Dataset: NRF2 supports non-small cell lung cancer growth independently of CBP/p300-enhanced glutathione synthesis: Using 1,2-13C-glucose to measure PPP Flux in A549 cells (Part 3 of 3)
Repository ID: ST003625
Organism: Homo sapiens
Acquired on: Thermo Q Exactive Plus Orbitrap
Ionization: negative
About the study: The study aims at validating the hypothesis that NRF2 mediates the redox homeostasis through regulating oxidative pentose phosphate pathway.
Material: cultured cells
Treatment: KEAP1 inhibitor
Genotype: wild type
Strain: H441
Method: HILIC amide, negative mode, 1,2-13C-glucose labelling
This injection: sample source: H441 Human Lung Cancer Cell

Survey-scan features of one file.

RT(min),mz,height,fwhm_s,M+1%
6.08,133.008,4.2e5,9,-
6.09,116.927,4.2e6,3,-
6.09,114.055,1.7e6,5,-
6.10,82.953,3.3e6,3,-
6.10,313.931,2.9e5,12,-
6.12,133.063,4.5e5,5,-
6.12,116.927,4.7e6,2,-
6.12,119.034,5.3e5,4,-
6.13,155.001,5.0e6,2,-
6.13,82.953,3.4e6,2,-
6.13,91.030,1.6e6,6,-
6.13,142.019,7.8e5,4,-
6.14,133.009,4.6e5,5,-
6.15,119.016,1.2e6,10,-
6.15,136.023,7.4e5,5,-
6.15,171.065,3.4e5,65,-
6.15,82.953,3.5e6,4,-
6.15,73.028,6.2e5,238,-
6.15,250.981,4.2e5,50,-
6.16,116.927,4.9e6,2,-
6.16,88.039,1.9e6,4,-
6.16,132.963,4.4e5,5,-
6.16,96.968,3.9e6,3,-
6.17,136.023,6.7e5,2,-
6.18,119.034,4.7e5,3,-
6.19,114.055,1.7e6,3,-
6.19,142.019,8.1e5,49,-
6.19,78.958,1.2e6,6,-
6.20,132.867,4.1e5,4,-
6.21,134.046,1.6e6,7,-
6.22,115.003,4.0e6,25,-
6.22,82.953,3.4e6,1,-
6.22,117.009,4.0e5,6,-
6.23,88.039,1.9e6,27,-
6.23,94.979,8.7e5,359,15
6.24,136.023,6.5e5,8,-
6.24,119.034,5.2e5,3,-
6.24,132.965,3.5e5,4,-
6.24,132.867,3.3e5,9,-
6.24,78.958,1.0e6,5,-
6.25,65.013,1.3e6,26,-
6.26,133.008,3.6e5,4,-
6.26,114.055,1.6e6,3,-
6.26,119.034,4.6e5,3,-
6.27,61.017,5.0e6,2,-
6.27,133.063,3.8e5,4,-
6.30,132.963,3.6e5,6,-
6.30,82.953,4.1e6,6,-
6.30,114.055,1.6e6,1,-
6.30,165.018,1.1e6,90,-
6.30,119.034,5.4e5,3,-
6.30,133.064,3.2e5,1,-
6.31,96.968,3.8e6,2,-
6.32,133.009,3.2e5,1,-
6.32,78.958,9.8e5,15,-
6.33,136.023,6.1e5,2,-
6.35,96.968,3.7e6,1,-
6.35,119.034,4.9e5,3,-
6.36,192.911,2.8e5,75,-
6.37,155.001,5.1e6,22,-
6.37,133.063,3.2e5,4,-
6.38,119.016,1.2e6,6,-
6.40,82.953,4.1e6,7,-
6.40,132.964,3.3e5,7,-
6.41,136.023,5.5e5,7,-
6.41,119.034,5.2e5,4,-
6.41,133.008,3.3e5,9,-
6.43,96.968,3.3e6,2,-
6.43,168.989,3.0e6,234,-
6.45,96.968,3.4e6,1,-
6.46,88.987,4.1e5,7,-
6.47,134.046,1.6e6,3,-
6.48,96.968,3.2e6,8,-
6.48,136.023,4.3e5,4,-
6.49,91.030,1.4e6,15,-
6.49,683.268,3.8e5,8,-
6.50,117.009,2.8e5,4,-
6.53,119.034,4.7e5,1,-
6.55,136.023,4.2e5,2,-
6.56,119.034,5.3e5,2,-
6.57,114.055,1.6e6,8,-
6.57,91.030,1.3e6,15,-
6.58,61.017,4.9e6,2,-
6.58,116.071,4.3e5,116,-
6.58,227.005,3.6e5,33,-
6.59,136.023,3.8e5,2,-
6.60,96.968,2.9e6,2,-
6.60,119.016,1.2e6,3,-
6.61,136.023,3.5e5,1,-
6.63,134.046,1.6e6,5,-
6.63,119.034,5.1e5,4,-
6.63,114.055,1.6e6,3,-
6.64,154.946,2.0e6,53,-
6.65,232.924,1.3e6,51,-
6.67,96.968,2.6e6,1,-
6.67,119.016,1.4e6,6,-
6.67,119.034,5.2e5,4,-
6.67,292.946,3.1e5,50,-
6.68,114.055,1.5e6,2,-
6.69,166.983,6.1e5,52,-
6.70,130.086,9.2e5,31,-
6.70,114.055,1.6e6,2,-
6.73,119.034,5.4e5,3,-
6.75,88.039,1.7e6,8,-
6.75,114.055,1.5e6,2,-
6.76,235.953,3.2e5,54,-
6.78,84.950,1.5e6,53,-
6.78,119.016,1.1e6,12,-
6.79,155.001,5.1e6,20,-
6.79,89.023,2.6e6,9,-
6.79,119.034,5.3e5,6,-
6.79,288.909,3.0e5,22,-
6.79,134.017,1.1e6,1,-
6.81,209.934,2.8e5,13,-
6.81,286.912,6.4e5,45,-
6.82,82.953,4.2e6,21,-
6.83,88.039,1.6e6,7,-
6.83,208.934,2.7e6,40,-
6.84,117.928,9.4e5,49,-
6.85,91.030,1.2e6,11,-
6.85,114.933,4.2e5,57,-
6.88,96.968,1.9e6,4,-
6.89,82.953,3.0e6,6,-
6.89,184.009,1.2e6,24,-
6.89,119.034,3.8e5,1,-
6.89,201.015,3.5e5,12,-
6.90,61.017,5.0e6,2,-
6.91,200.932,2.9e5,4,-
6.91,283.029,1.4e6,42,-
6.91,204.026,4.7e5,18,-
6.91,238.981,2.8e5,27,-
6.92,88.039,1.6e6,10,-
6.92,203.029,8.5e5,21,-
6.92,159.014,4.2e5,23,-
6.93,189.007,7.8e5,20,9
6.93,344.039,6.2e5,14,-
6.93,119.034,4.9e5,2,-
6.93,301.027,3.9e5,16,-
6.93,119.016,1.1e6,4,5
6.93,157.035,2.9e5,22,-
6.94,187.009,5.0e6,25,-
6.94,379.004,7.3e5,19,-
6.94,345.034,5.1e5,12,-
6.96,343.037,1.7e6,15,-
6.96,269.013,2.9e5,26,-
6.97,236.992,5.9e5,24,-
6.97,188.009,5.9e5,19,-
6.98,329.022,3.4e5,11,-
6.99,130.956,3.1e5,21,-
6.99,201.033,3.0e5,16,-
7.01,82.953,3.2e6,3,-
7.01,201.016,2.9e5,9,-
7.02,114.055,1.5e6,7,-
7.02,119.016,1.0e6,3,-
7.03,119.034,4.2e5,6,-
7.04,147.011,3.4e5,70,-
7.04,114.055,1.5e6,2,-
7.06,61.987,5.1e6,2,-
7.06,82.953,3.5e6,3,-
7.07,119.016,1.0e6,4,-
7.08,82.953,3.6e6,2,-
7.09,119.034,4.6e5,2,-
7.10,114.055,1.5e6,5,-
7.11,134.046,1.6e6,23,-
7.13,82.953,3.6e6,3,-
7.14,96.968,1.9e6,5,-
7.14,119.016,1.1e6,13,-
7.14,117.928,8.8e5,49,-
7.16,133.013,2.5e6,2,-
7.16,135.020,3.1e5,3,-
7.18,130.086,9.2e5,30,-
7.20,96.968,1.9e6,3,-
7.20,119.034,4.6e5,6,-
7.20,134.046,1.7e6,5,-
7.21,114.055,1.5e6,6,-
7.21,60.017,3.4e5,2,-
7.21,141.019,3.0e5,1,-
7.21,142.019,7.7e5,16,-
7.22,133.013,3.3e6,3,-
7.24,91.030,1.2e6,21,-
7.25,119.034,4.7e5,3,-
7.26,135.020,3.9e5,5,-
7.26,134.046,1.6e6,3,-
7.28,61.017,5.1e6,4,-
7.29,133.013,4.1e6,5,-
7.30,135.020,4.7e5,3,-
7.30,155.001,5.0e6,77,-
7.30,82.953,4.1e6,10,-
7.30,96.968,1.8e6,7,-
7.30,114.055,1.6e6,8,-
7.31,133.013,4.2e6,1,-
7.31,129.055,6.0e5,124,-
7.31,141.019,2.9e5,1,-
7.32,119.034,5.0e5,5,-
7.35,82.953,4.0e6,2,-
7.36,96.968,1.9e6,5,-
7.37,82.953,4.2e6,3,-
7.37,114.055,1.5e6,3,-
7.37,91.030,1.2e6,12,-
7.37,119.016,1.1e6,4,-
7.37,135.020,5.2e5,6,-
7.39,88.039,1.6e6,165,-
7.39,119.034,4.3e5,2,-
7.42,61.987,5.1e6,1,-
7.42,119.016,1.0e6,7,8
7.43,114.055,1.4e6,2,-
7.45,119.034,5.2e5,5,-
7.45,134.046,1.7e6,18,-
7.45,114.055,1.5e6,4,-
7.46,272.883,3.4e5,57,-
7.47,273.891,3.1e5,66,-
7.49,96.968,1.9e6,30,-
7.49,61.017,5.0e6,2,-
7.49,61.987,5.0e6,1,-
7.50,111.019,5.4e5,48,-
7.50,112.050,4.1e5,80,-
7.50,119.016,1.1e6,7,-
7.52,141.019,3.4e5,1,-
7.54,119.034,4.9e5,4,-
7.55,90.046,3.8e5,105,-
7.57,61.987,5.0e6,3,-
7.58,142.019,7.9e5,54,-
7.58,119.034,5.2e5,3,-
7.60,134.046,1.5e6,2,-
7.61,220.971,3.1e5,87,-
7.61,115.003,6.0e5,27,9
7.63,119.034,4.8e5,2,-
7.63,61.987,4.8e6,1,-
7.64,84.950,1.6e6,89,-
7.64,130.086,7.3e5,3,-
7.65,119.034,5.0e5,1,-
7.66,82.953,4.3e6,7,-
7.68,119.016,1.1e6,5,-
7.68,115.039,6.5e5,88,-
7.68,143.070,4.9e5,54,-
7.69,61.987,4.8e6,1,-
7.69,135.020,7.5e5,36,-
7.70,119.034,5.0e5,3,-
7.70,61.987,5.0e6,3,-
7.70,91.030,1.2e6,19,-
7.71,134.046,1.6e6,16,-
7.71,119.034,5.1e5,5,-
7.73,119.016,1.0e6,4,-
7.74,114.055,1.4e6,6,-
7.74,130.086,7.3e5,8,-
7.74,115.003,6.4e5,9,-
7.74,135.029,5.0e5,194,15
7.76,179.037,5.1e5,24,-
7.79,119.016,9.9e5,1,5
7.81,61.987,4.8e6,1,-
7.81,115.003,6.0e5,33,-
7.81,82.953,4.2e6,7,-
7.82,114.055,1.4e6,6,-
7.82,130.086,7.5e5,14,-
7.83,197.057,4.9e5,136,-
7.84,61.987,4.8e6,3,-
7.88,114.055,1.4e6,1,-
7.88,134.046,1.5e6,5,-
7.89,114.055,1.2e6,2,-
7.92,61.987,4.8e6,2,-
7.93,96.968,1.6e6,18,-
7.93,91.030,1.2e6,4,-
7.93,119.034,5.1e5,12,-
7.93,82.953,4.2e6,2,-
7.93,114.055,1.3e6,2,-
7.95,82.953,4.3e6,3,-
7.97,114.055,1.3e6,7,-
8.00,61.987,4.6e6,2,-
8.00,147.011,3.8e5,112,-
8.01,61.017,5.0e6,1,-
8.01,119.016,1.1e6,49,-
8.03,134.046,1.6e6,8,-
8.04,119.034,5.3e5,10,-
8.05,61.987,4.6e6,4,-
8.05,218.006,4.1e5,75,-
8.07,202.987,5.6e5,74,-
8.09,82.953,4.1e6,2,-
8.09,91.030,1.1e6,26,-
8.14,61.987,4.3e6,2,-
8.15,82.953,4.2e6,4,-
8.15,116.927,3.8e6,6,-
8.17,61.987,4.5e6,5,-
8.17,82.953,3.9e6,1,-
8.18,134.046,1.5e6,8,-
8.18,114.055,1.2e6,2,-
8.20,179.037,4.6e5,10,-
8.22,119.034,5.5e5,5,-
8.23,82.953,4.2e6,4,-
8.23,96.968,1.6e6,7,-
8.24,61.987,4.4e6,7,-
8.24,114.055,1.2e6,4,-
8.29,116.927,3.6e6,4,-
8.29,114.055,1.1e6,3,-
8.32,82.953,4.2e6,3,-
8.32,61.017,5.0e6,1,-
8.32,115.002,5.2e5,1,-
8.34,119.034,5.0e5,18,-
8.34,179.037,5.0e5,96,-
8.34,141.019,2.9e5,1,-
8.34,116.927,3.8e6,10,-
8.34,114.055,1.2e6,2,-
8.37,61.017,5.1e6,1,-
8.38,82.953,4.3e6,5,-
8.40,91.030,1.1e6,15,-
8.42,114.055,1.2e6,13,-
8.43,134.046,1.4e6,5,-
8.46,134.046,1.4e6,9,-
8.47,61.987,4.3e6,3,-
8.48,134.017,5.4e5,148,-
8.48,112.984,4.3e5,58,-
8.50,82.953,4.2e6,4,-
8.50,116.927,3.5e6,2,-
8.52,96.968,1.6e6,16,-
8.52,61.987,4.4e6,10,-
8.53,116.927,3.4e6,2,-
8.55,155.001,4.6e6,106,-
8.56,142.019,7.4e5,97,-
8.56,116.927,3.4e6,2,-
8.57,119.034,4.8e5,3,-
8.58,89.023,2.5e6,29,-
8.59,82.953,4.1e6,3,-
8.63,82.953,4.4e6,2,-
8.63,84.950,1.7e6,38,-
8.63,134.046,1.4e6,7,-
8.63,114.055,1.1e6,6,-
8.64,115.039,6.6e5,14,-
8.64,119.034,5.1e5,3,-
8.66,116.927,3.4e6,3,-
8.67,119.034,4.5e5,1,-
8.68,61.987,4.2e6,3,-
8.68,82.953,4.3e6,4,-
8.70,96.968,1.4e6,2,-
8.72,116.927,3.4e6,2,-
8.72,91.030,1.2e6,23,-
8.74,61.987,4.2e6,5,-
8.74,114.055,1.1e6,9,-
8.74,119.016,9.8e5,17,7
8.74,115.003,5.8e5,44,-
8.74,116.927,3.4e6,1,-
8.74,96.968,1.5e6,5,-
8.75,82.953,4.3e6,3,-
8.78,134.046,1.3e6,3,-
8.78,82.953,4.3e6,1,-
8.78,116.927,3.3e6,4,-
8.80,61.987,4.0e6,1,-
8.81,82.953,4.2e6,2,-
8.81,119.034,5.2e5,10,-
8.81,135.020,6.8e5,56,-
8.82,134.046,1.3e6,4,-
8.84,116.927,3.2e6,5,-
8.85,115.039,6.5e5,14,-
8.86,82.953,4.2e6,4,-
8.86,61.987,3.8e6,2,-
8.86,123.901,5.8e5,226,-
8.86,61.017,5.1e6,2,-
8.87,114.055,1.0e6,9,-
8.90,61.987,3.9e6,2,-
8.91,134.046,1.2e6,5,-
8.93,61.987,3.8e6,1,-
8.95,134.046,1.4e6,14,-
8.96,61.017,5.1e6,1,-
8.96,116.927,3.2e6,6,-
8.98,82.953,4.2e6,4,-
8.98,61.987,4.2e6,10,-
9.01,82.953,4.4e6,2,-
9.01,116.927,3.2e6,1,-
9.02,121.028,5.6e5,56,-
9.05,119.016,9.8e5,12,-
9.06,82.953,4.4e6,3,-
9.08,116.927,3.1e6,10,-
9.08,115.003,5.6e5,4,-
9.14,61.987,3.9e6,5,-
9.18,82.953,4.4e6,5,-
9.18,134.046,1.2e6,2,-
9.18,115.039,6.3e5,16,-
9.20,82.953,4.3e6,1,-
9.20,61.987,3.9e6,4,-
9.22,82.953,4.3e6,5,-
9.25,116.927,2.9e6,5,-
9.25,134.046,1.2e6,3,-
9.28,61.987,3.7e6,1,-
9.33,61.017,5.1e6,2,-
9.33,61.987,3.8e6,3,-
9.36,82.953,4.5e6,3,-
9.36,116.927,2.7e6,4,-
9.36,135.020,7.0e5,77,-
9.36,115.002,6.2e5,32,-
9.38,61.987,4.0e6,6,-
9.40,84.950,1.6e6,24,-
9.40,82.953,4.3e6,3,-
9.41,117.018,3.5e5,259,-
9.45,82.953,4.6e6,3,-
9.48,123.901,5.3e5,49,-
9.48,82.953,4.4e6,3,-
9.48,134.046,1.2e6,15,-
9.51,61.987,3.8e6,13,-
9.56,119.016,1.0e6,52,-
9.57,96.968,1.5e6,24,-
9.61,82.953,4.4e6,2,-
9.62,121.028,5.7e5,177,-
